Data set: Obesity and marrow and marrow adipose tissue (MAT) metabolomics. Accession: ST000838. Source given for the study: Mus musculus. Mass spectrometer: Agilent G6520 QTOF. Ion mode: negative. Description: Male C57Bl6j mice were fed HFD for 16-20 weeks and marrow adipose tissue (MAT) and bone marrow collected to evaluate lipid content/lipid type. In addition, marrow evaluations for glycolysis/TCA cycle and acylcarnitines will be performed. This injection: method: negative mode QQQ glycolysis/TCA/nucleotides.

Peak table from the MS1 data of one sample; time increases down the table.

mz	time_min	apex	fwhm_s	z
201.805	17.87	7.7e2	11	-
261.060	17.89	1.7e3	46	-
329.096	17.89	1.2e3	15	-
260.922	17.89	1.1e3	68	-
238.983	17.89	7.9e2	15	-
269.946	17.91	8.7e2	7	-
332.141	17.91	7.9e2	9	-
446.237	17.94	1.2e3	5	-
341.037	17.94	1.1e3	15	-
543.293	17.96	9.1e2	20	-
673.347	17.97	1.2e3	36	-
233.061	17.99	9.0e2	16	-
253.021	18.01	1.2e3	9	-
579.329	18.01	1.0e3	16	-
471.260	18.01	1.0e3	29	-
329.029	18.01	8.5e2	21	-
460.239	18.02	1.4e3	71	-
119.015	18.02	1.3e3	15	-
276.934	18.02	1.1e3	23	-
449.294	18.04	1.7e3	436	-
365.898	18.04	1.2e3	5	-
516.280	18.04	1.1e3	22	-
332.921	18.04	1.1e3	7	-
419.214	18.06	1.3e3	21	-
288.070	18.06	1.2e3	22	-
581.360	18.06	1.0e3	54	-
329.094	18.07	1.3e3	49	-
419.219	18.07	1.3e3	9	-
317.096	18.07	1.2e3	23	-
532.317	18.07	1.1e3	28	-
527.285	18.07	9.3e2	6	-
459.306	18.07	8.8e2	22	-
447.266	18.09	1.0e3	12	-
211.934	18.11	1.6e3	70	-
347.090	18.11	1.5e3	20	-
477.273	18.11	1.1e3	25	-
474.256	18.11	9.7e2	19	-
341.032	18.11	9.3e2	10	-
119.019	18.12	1.4e3	15	-
290.917	18.12	1.4e3	15	-
485.269	18.12	1.2e3	43	-
546.317	18.12	1.0e3	39	-
545.299	18.12	8.2e2	38	-
519.277	18.12	8.1e2	27	-
543.300	18.12	7.9e2	8	-
445.245	18.14	1.3e3	21	-
475.289	18.14	9.8e2	29	-
390.132	18.14	9.5e2	26	-
291.100	18.14	9.0e2	25	-
605.347	18.14	8.5e2	101	-
389.125	18.16	1.2e3	22	-
304.065	18.16	1.2e3	68	-
348.888	18.16	9.5e2	23	-
664.341	18.16	8.6e2	27	-
290.910	18.17	1.8e3	127	-
326.024	18.17	1.2e3	44	-
208.073	18.17	1.0e3	51	-
209.064	18.19	8.9e2	14	-
235.925	18.19	7.8e2	43	-
380.977	18.19	7.5e2	25	-
289.917	18.21	1.8e3	9	-
259.817	18.21	1.4e3	8	-
432.268	18.21	7.6e2	22	-
504.297	18.22	1.8e3	83	-
261.060	18.22	1.3e3	74	-
435.285	18.22	1.2e3	65	-
621.327	18.22	9.5e2	26	-
514.294	18.22	9.5e2	46	-
500.262	18.22	7.9e2	9	-
491.273	18.26	1.6e3	45	-
341.039	18.26	9.7e2	5	-
424.037	18.27	1.4e3	9	-
404.012	18.27	1.0e3	11	-
195.034	18.27	9.2e2	8	-
419.034	18.29	1.4e3	11	-
531.312	18.29	1.2e3	7	-
579.335	18.30	9.8e2	31	-
59.015	18.30	9.3e2	20	-
276.934	18.32	1.0e3	19	-
506.302	18.34	7.9e2	16	-
309.104	18.35	1.5e3	38	-
445.249	18.37	1.1e3	6	-
270.929	18.37	1.1e3	6	-
119.016	18.40	1.4e3	12	-
477.270	18.40	1.2e3	35	1
419.214	18.40	1.2e3	9	-
233.062	18.40	8.9e2	9	-
506.294	18.40	8.9e2	81	-
195.037	18.40	8.8e2	24	-
352.861	18.40	7.6e2	24	-
471.261	18.42	8.7e2	10	-
421.230	18.42	7.6e2	12	-
112.939	18.44	1.8e3	12	-
514.297	18.44	9.1e2	10	-
119.019	18.45	1.3e3	7	-
380.906	18.45	7.7e2	13	-
528.303	18.45	7.7e2	16	-
637.347	18.47	1.4e3	74	-
238.872	18.47	9.0e2	14	-
259.827	18.49	1.6e3	12	-
